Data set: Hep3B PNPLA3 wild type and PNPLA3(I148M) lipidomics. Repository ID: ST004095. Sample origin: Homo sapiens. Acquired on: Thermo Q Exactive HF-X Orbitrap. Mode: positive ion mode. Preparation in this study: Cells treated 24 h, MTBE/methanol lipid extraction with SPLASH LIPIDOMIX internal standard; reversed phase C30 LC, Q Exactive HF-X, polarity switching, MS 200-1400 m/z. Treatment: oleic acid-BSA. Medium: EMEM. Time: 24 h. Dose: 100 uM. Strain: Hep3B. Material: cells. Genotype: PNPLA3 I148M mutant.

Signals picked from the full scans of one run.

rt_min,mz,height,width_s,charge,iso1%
7.50,725.6874,1.2e6,30,1,49
7.50,747.6756,6.0e5,21,1,31
7.50,760.6916,5.4e5,18,1,52
7.50,722.5329,5.3e5,11,1,48
7.52,759.6719,7.0e5,29,-,-
7.56,606.4491,1.5e6,14,1,36
7.58,564.4021,1.0e6,7,1,31
7.59,673.5278,2.0e6,15,1,38
7.66,774.5639,6.4e5,17,1,45
7.73,538.3867,4.9e5,8,1,29
7.89,836.5438,6.4e5,7,1,52
8.05,720.5165,5.8e5,13,1,46
8.13,661.5275,1.2e6,12,1,43
8.24,822.5641,5.3e5,19,1,53
8.25,676.4908,6.2e5,21,1,37
8.28,798.5635,8.3e5,20,1,53
8.33,824.5789,5.4e5,35,1,55
8.39,719.5697,1.0e6,14,-,-
8.42,776.5779,1.4e6,20,1,46
8.43,748.5463,6.1e5,32,1,41
8.50,687.5430,7.9e5,22,1,39
8.54,752.5219,2.6e6,14,1,46
8.54,850.2505,8.6e5,6,1,81
8.59,469.3649,1.0e6,7,1,42
8.60,717.5538,2.2e6,10,1,42
8.60,429.3724,1.4e6,7,-,-
8.60,430.3794,1.2e6,8,1,41
8.60,448.3904,7.3e5,8,1,38
8.72,680.5775,6.5e5,25,-,-
8.74,566.4539,1.1e6,19,-,-
8.75,812.5432,7.1e5,7,1,47
8.77,520.4333,1.4e6,8,1,40
8.77,498.4511,1.3e6,9,1,33
8.78,679.5745,1.3e6,25,-,-
8.78,1022.6615,7.5e5,6,1,59
8.80,780.5447,1.6e6,34,-,-
8.80,736.4903,8.6e5,7,1,46
8.81,657.5924,4.5e6,26,1,50
8.81,639.5819,1.1e6,26,1,48
8.83,674.6191,6.8e5,26,-,-
8.90,290.2687,5.4e5,145,-,-
8.92,385.2733,7.4e6,6,1,28
8.92,843.5139,2.7e6,7,1,53
8.92,702.5056,1.5e6,39,1,42
8.92,712.5264,6.0e5,12,1,33
8.92,865.4954,5.3e5,8,1,60
8.92,859.4811,5.1e5,6,1,58
8.93,821.5320,4.8e6,6,1,46
8.93,900.5590,4.1e6,5,1,55
8.93,697.5249,3.3e6,9,1,45
8.93,623.5027,3.1e6,5,1,45
8.93,750.5636,1.9e6,10,1,46
8.93,637.6238,1.3e6,24,1,43
8.93,883.5325,1.2e6,5,1,57
8.93,803.5201,7.9e5,7,1,38
8.93,905.5147,6.8e5,5,1,49
8.95,878.5693,6.3e5,10,1,51
8.96,722.5324,5.6e5,14,-,-
9.07,271.1514,7.6e5,216,1,11
9.07,772.5482,5.4e5,13,1,53
9.09,657.5921,4.3e6,36,1,46
9.09,679.5749,1.2e6,23,1,51
9.09,808.5121,5.2e5,9,1,55
9.09,640.5848,5.0e5,30,-,-
9.10,217.1045,7.1e5,211,-,-
9.10,747.6646,5.6e5,44,-,-
9.15,674.6198,6.5e5,37,-,-
9.15,659.6002,5.9e5,32,-,-
9.16,1153.7193,1.6e6,5,1,59
9.16,800.5186,6.8e5,12,1,34
9.18,637.6241,1.0e6,30,-,-
9.18,531.4077,5.3e5,10,1,30
9.20,700.4883,2.2e6,11,1,51
9.20,729.5255,1.7e6,46,-,-
9.20,764.5438,1.6e6,15,1,48
9.20,311.2577,1.1e6,17,1,28
9.20,747.5167,6.7e5,7,1,31
9.21,683.6082,2.4e6,76,1,52
9.21,639.5822,1.1e6,38,-,-
9.21,798.5647,1.0e6,13,1,48
9.21,696.1568,6.6e5,11,-,-
9.21,707.0235,6.4e5,11,-,-
9.23,814.5586,1.8e6,7,1,50
9.23,361.2733,6.8e5,8,1,31
9.23,797.5314,6.2e5,6,-,-
9.23,638.6275,4.9e5,33,1,26
9.24,736.4906,5.1e6,7,1,46
9.24,728.5215,3.2e6,50,-,-
9.24,824.5800,8.4e5,16,1,45
9.24,739.5142,5.3e5,10,1,66
9.29,659.5137,8.1e5,88,1,28
9.29,682.5612,5.7e5,5,-,-
9.30,854.5685,2.2e6,12,1,53
9.30,766.5372,1.7e6,16,1,51
9.30,634.4793,6.0e5,14,1,41
9.33,352.2454,6.5e5,63,-,-
9.33,1010.6627,6.0e5,7,1,62
9.35,840.5736,1.2e6,7,1,49
9.37,663.6394,5.8e5,33,1,46
9.39,942.5806,9.0e5,7,1,66
9.39,883.5328,6.0e5,7,1,51
9.39,795.5129,5.7e5,9,1,46
9.41,900.5593,2.0e6,5,1,46
9.41,337.2732,1.8e6,7,1,25
9.41,623.5023,1.4e6,7,1,52
9.41,773.5304,9.5e5,7,1,35
9.42,790.5566,2.9e6,8,1,49
9.42,826.5347,2.5e6,12,1,63
9.42,784.4875,7.0e5,15,-,-
9.44,793.5572,8.9e5,15,1,29
9.44,850.5952,6.7e5,11,1,41
9.47,874.5564,1.2e6,9,1,58
9.47,880.5849,5.5e5,13,1,85
9.49,727.5737,2.1e6,13,1,48
9.49,662.4746,7.4e5,17,1,48
9.49,710.0196,5.7e5,10,-,-
9.49,699.0876,5.7e5,10,-,-
9.50,726.5038,7.4e6,19,1,47
9.50,716.5207,1.1e6,25,1,49
9.50,748.5499,8.9e5,37,1,72
9.51,931.5283,6.5e5,6,1,58
9.53,926.5741,4.3e6,5,1,57
9.53,649.5181,3.1e6,5,1,57
9.53,909.5469,1.3e6,6,1,58
9.53,776.5184,9.9e5,12,1,49
9.53,742.4767,8.0e5,15,1,44
9.53,621.4863,5.2e5,13,1,48
9.56,750.5070,6.6e5,7,1,69
9.58,808.5114,7.5e6,8,1,51
9.58,704.5941,9.2e5,20,-,-
9.58,830.4963,6.3e5,8,1,53
9.59,677.5585,3.1e6,12,1,41
9.59,623.5019,5.7e5,7,1,49
9.61,712.4907,2.0e6,7,1,58
9.61,566.4179,9.5e5,7,1,33
9.62,704.5787,9.9e5,17,-,-
9.67,608.4640,8.1e5,14,-,-
9.68,924.2695,8.3e5,5,1,67
9.70,856.5105,1.1e6,6,1,74
9.71,830.5687,3.9e6,19,1,58
9.71,790.5887,6.8e5,36,-,-
9.73,736.5464,5.8e5,13,-,-
9.74,881.5147,1.8e6,6,1,52
9.76,859.5325,5.5e6,6,1,51
9.76,1227.7565,4.9e6,7,1,67
9.76,788.5219,2.5e6,9,1,55
9.76,1249.7375,2.1e6,6,1,65
9.76,1244.7824,2.1e6,7,1,82
9.76,721.5860,1.1e6,10,-,-
9.76,1040.6722,7.9e5,7,1,71
9.76,369.3511,5.1e5,8,-,-
9.77,802.5349,4.8e6,10,1,45
9.77,774.5706,1.7e6,26,1,48
9.79,711.5403,6.7e6,9,1,50
9.79,768.4922,1.7e6,11,1,37
9.79,724.7989,1.0e6,16,-,-
9.79,736.3437,9.9e5,16,-,-
9.79,689.4909,8.5e5,14,-,-
9.79,597.4879,5.1e5,9,-,-
9.79,818.5076,5.0e5,6,-,-
9.79,694.8825,4.9e5,12,-,-
9.80,688.4905,2.0e6,14,1,41
9.80,734.5497,7.5e5,13,-,-
9.82,750.5631,1.2e6,12,1,53
9.82,816.5731,1.1e6,8,1,52
9.82,363.2887,7.0e5,4,-,-
9.82,387.2887,6.6e5,9,-,-
9.82,824.5857,6.2e5,19,-,-
9.83,339.2890,2.6e6,9,1,23
9.83,857.5880,1.2e6,14,1,43
9.83,1575.1022,5.5e5,7,-,-
9.83,827.5993,5.1e5,11,-,-
9.85,840.5733,1.7e6,8,1,51
9.85,767.5393,5.6e5,8,-,-
9.86,575.5028,6.5e6,7,1,41
9.86,733.5466,5.8e6,18,-,-
9.86,852.5588,5.4e6,6,1,46
9.86,923.4959,1.6e6,8,-,-
9.86,603.2919,6.5e5,6,-,-
9.86,930.5157,5.9e5,7,-,-
9.86,894.6985,5.1e5,6,-,-
9.86,1460.0679,5.1e5,16,-,-
9.88,1787.1164,5.7e6,5,1,114
9.88,549.4870,2.4e6,12,1,41
9.88,856.5845,1.8e6,21,-,-
9.88,1770.0904,1.4e6,5,1,127
9.88,1615.0779,1.3e6,8,1,110
9.88,1792.0693,9.7e5,6,1,151
9.88,581.3082,8.1e5,7,-,-
9.88,1787.6209,6.4e5,4,-,-
9.88,826.5937,5.9e5,18,-,-
9.88,361.2735,5.7e5,4,-,-
9.88,930.6010,5.0e5,11,1,60
9.89,214.3826,8.9e5,14,-,-
9.89,958.6000,5.3e5,7,-,-
9.91,924.5017,9.6e5,8,1,34
9.91,929.5119,9.5e5,12,-,-
9.91,910.5474,6.3e5,6,-,-
9.91,737.3584,5.1e5,14,-,-
9.91,725.7906,5.1e5,13,-,-
9.92,776.5780,1.1e6,34,1,56
9.92,698.4978,5.3e5,10,-,-
9.94,784.5117,5.1e6,8,1,52
9.94,734.4961,4.3e6,10,1,42
9.94,792.5531,4.1e6,14,1,49
9.95,911.5654,7.5e5,8,1,51
9.95,814.5371,5.2e5,6,-,-
9.97,928.5906,2.6e6,5,1,61
9.97,651.5343,1.7e6,6,1,48
9.97,720.4953,1.5e6,7,1,53
9.98,719.5701,1.9e6,10,1,42
9.98,271.1512,5.7e5,20,-,-
10.03,714.5050,2.8e6,17,1,44
10.03,352.2454,4.9e5,36,-,-
10.04,878.5745,4.2e6,6,1,51
10.04,750.5076,2.3e6,8,1,47
10.06,601.5184,3.8e6,6,1,49
10.06,861.5474,1.5e6,6,1,54
10.06,832.5102,1.4e6,8,1,51
10.06,883.5298,6.3e5,6,1,64
10.07,778.5351,5.8e6,28,1,50
10.07,782.4938,6.8e5,10,-,-
10.09,722.5684,7.1e5,17,-,-
10.09,764.5509,6.8e5,7,-,-
10.09,822.5256,4.9e5,15,1,42
10.10,818.5686,2.8e6,13,1,62
10.12,715.5738,4.1e6,15,1,45
10.12,723.6009,3.0e6,19,-,-
10.12,774.2170,6.9e5,6,-,-
10.12,825.5933,6.1e5,14,-,-
10.12,747.5170,5.3e5,17,1,53
10.13,575.5029,3.8e6,15,-,-
10.13,780.4686,1.2e6,14,1,61
10.13,786.9716,6.0e5,8,1,52
10.15,818.5079,1.5e6,14,1,54
10.15,1006.6679,1.2e6,8,1,72
10.15,835.5874,1.2e6,13,1,31
10.15,786.9634,5.9e5,17,-,-
10.16,1046.6585,3.8e6,7,1,58
10.16,836.5437,3.2e6,8,1,50
10.16,1041.7031,2.6e6,7,1,68
10.16,520.5083,1.5e6,7,1,44
10.16,724.6027,1.4e6,19,1,31
10.16,824.5904,1.1e6,13,-,-
10.16,938.5102,6.3e5,9,1,39
10.18,702.5347,1.2e6,86,-,-
10.18,524.5036,8.9e5,9,1,38
10.18,794.5073,5.6e5,27,1,44
10.19,776.5214,4.0e6,9,1,56
10.21,814.5585,6.4e5,10,1,31
10.25,786.5300,2.6e6,7,1,55
10.25,847.6018,2.3e6,6,1,45
10.25,850.6045,1.1e6,14,1,55
10.25,1544.0687,9.4e5,10,1,99
10.25,799.9149,7.8e5,11,-,-
10.25,782.4731,6.5e5,5,-,-
10.25,1476.0028,6.2e5,5,-,-
10.25,890.5753,5.0e5,5,-,-
10.27,570.5465,3.6e6,5,1,40
10.27,597.4870,3.0e6,8,1,50
10.27,760.4863,2.0e6,5,1,51
10.27,844.5256,1.6e6,14,1,51
10.27,1518.0511,5.0e5,11,1,110
10.27,896.5391,4.9e5,10,-,-
10.28,1502.0211,8.1e5,7,1,96
10.28,842.5886,7.8e5,11,1,56
10.28,813.3066,7.5e5,8,-,-
10.30,731.6837,8.6e5,16,-,-
10.30,806.6394,6.7e5,14,-,-
10.31,743.6754,8.2e5,16,-,-
10.31,759.6747,5.1e5,24,-,-
10.33,664.5268,3.0e6,18,-,-
10.33,723.5734,6.6e5,18,1,57
10.33,214.3838,6.2e5,12,-,-
10.33,709.5560,5.3e5,18,-,-
10.34,878.5739,2.0e6,6,1,59
10.34,861.5462,8.2e5,6,1,62
10.34,574.4464,5.3e5,9,-,-
10.36,707.6053,5.6e6,16,1,46
10.36,786.5006,5.0e6,6,1,47
10.36,313.2733,3.0e6,8,1,25
10.36,601.5184,2.9e6,6,1,43
10.36,766.5589,2.3e6,6,1,43
10.36,1528.0367,1.9e6,6,1,106
10.36,749.5325,1.8e6,6,1,39
10.36,384.3255,1.1e6,16,-,-
10.36,744.6978,8.6e5,16,-,-
10.36,731.6666,7.2e5,15,-,-
10.36,802.4727,5.9e5,9,-,-
10.37,623.5027,5.6e6,7,1,49
10.37,665.5310,1.2e6,17,-,-
10.37,808.4845,8.7e5,9,1,30
10.37,1570.0846,7.9e5,11,1,116
10.37,758.3782,5.5e5,6,-,-
10.37,770.7399,5.3e5,8,-,-
10.39,822.5272,2.0e6,9,1,53
10.39,1050.6935,1.1e6,10,1,63
10.39,703.5417,5.6e5,18,-,-
10.39,1539.0630,5.4e5,9,1,105
10.40,727.6708,1.1e6,16,1,58
10.40,386.3414,7.7e5,13,1,34
10.40,907.5315,7.0e5,7,1,54
10.42,902.5745,6.9e6,5,1,58
10.42,625.5185,5.2e6,7,1,44
10.42,532.4696,3.8e6,8,1,42
10.42,492.4770,3.8e6,8,1,32
10.42,510.4877,2.8e6,8,1,37
10.42,885.5480,2.2e6,6,1,61
10.42,526.4824,1.1e6,11,-,-
10.42,709.6113,7.0e5,15,-,-
10.42,758.6765,5.7e5,17,-,-
10.43,729.6608,6.8e6,16,1,44
10.43,668.6164,5.8e6,15,1,27
10.43,726.5057,1.7e6,9,1,50
10.43,691.5743,1.1e6,12,-,-
10.45,554.5249,6.7e5,10,1,51
10.45,745.6983,5.1e5,14,-,-
10.46,862.6245,3.6e6,9,1,48
10.46,866.5747,8.3e5,5,1,41
10.46,548.4645,7.5e5,8,-,-
10.46,282.2788,6.0e5,44,-,-
10.46,527.4856,5.5e5,9,-,-
10.48,887.5632,4.8e6,6,1,55
10.48,755.5565,3.6e6,8,-,-
10.48,909.5449,1.8e6,6,1,54
10.48,884.6061,9.6e5,12,1,51
10.48,816.5492,9.1e5,10,1,50
10.48,589.5187,7.4e5,6,-,-
10.48,702.5063,6.0e5,11,-,-
10.49,928.5909,9.3e5,6,1,58
10.49,647.6447,9.0e5,13,1,47
10.49,651.5348,8.8e5,4,1,47
10.49,813.4965,8.4e5,7,1,49
10.49,882.6008,7.7e5,10,1,47
10.49,709.6910,7.4e5,14,-,-
10.49,791.5411,5.9e5,7,-,-
10.49,1680.1336,5.2e5,5,-,-
10.49,692.5780,4.9e5,11,-,-
10.51,734.5684,8.1e5,11,1,58
10.51,1567.1146,6.3e5,4,1,102
10.51,607.3906,5.7e5,15,-,-
10.52,797.5300,5.2e6,9,1,49
10.52,785.5791,1.3e6,22,-,-
10.52,819.5106,7.4e5,10,-,-
10.54,750.5641,2.3e6,12,-,-
10.54,603.5341,1.2e6,7,1,55
10.54,740.5578,8.2e5,15,-,-
10.55,752.5205,6.4e6,10,1,49
10.55,890.5743,4.5e6,6,1,47
10.55,613.5186,3.7e6,6,1,39
10.55,1478.1140,3.5e6,6,1,112
10.55,690.5407,1.8e6,13,1,35
10.55,873.5497,1.5e6,5,1,66
10.55,749.5149,5.5e5,7,-,-
10.55,610.1847,5.4e5,6,-,-
10.55,772.5484,5.1e5,14,-,-
10.57,1500.0982,1.3e6,9,-,-
10.57,747.6091,7.9e5,8,-,-
10.57,821.5905,5.3e5,7,-,-
10.58,741.5280,6.6e6,13,1,30
10.58,751.5675,1.3e6,12,-,-
10.58,639.5323,6.2e5,4,-,-
10.60,703.5168,5.6e6,12,-,-
10.60,786.5276,3.0e6,14,-,-
10.60,787.5272,2.6e6,13,1,30
10.60,1065.8483,1.6e6,6,2,105
10.60,703.2483,1.6e6,9,-,-
10.60,1077.8407,1.6e6,7,-,-
10.60,302.7885,6.2e5,7,-,-
10.61,214.3805,1.5e6,11,-,-
10.61,1078.3461,9.4e5,8,-,-
10.61,1449.1245,8.5e5,6,-,-
10.61,1428.6239,7.9e5,5,-,-
10.63,1428.1227,5.1e6,7,1,72
10.63,722.5460,2.1e6,8,2,108
10.63,703.4600,1.8e6,13,1,39
10.63,703.2155,1.4e6,9,-,-
10.63,703.7085,1.4e6,11,-,-
10.63,1417.6320,1.0e6,4,-,-
10.63,1485.1289,9.6e5,9,1,83
10.63,714.5625,8.4e5,8,2,104
10.63,1389.1941,6.4e5,5,-,-
10.64,1445.1262,5.0e6,7,1,101
10.64,1076.8408,2.3e6,8,2,85
10.64,1459.1161,1.3e6,9,1,86
10.64,1418.1330,8.6e5,3,-,-
10.66,742.5621,7.2e6,7,1,49
10.66,1467.1048,1.8e6,6,1,78
10.66,346.3330,8.7e5,6,-,-
10.67,685.5656,3.5e6,9,1,41
10.67,391.7771,1.1e6,15,-,-
10.67,723.5488,8.3e5,8,-,-
10.68,709.0640,4.9e6,8,-,-
10.68,698.1474,4.6e6,8,-,-
10.68,376.3951,3.9e6,4,-,-
10.68,569.5415,2.9e6,7,-,-
10.68,699.1397,2.1e6,6,-,-
10.68,836.5432,1.7e6,7,-,-
10.68,811.5300,1.4e6,12,-,-
10.68,793.5420,1.3e6,12,-,-
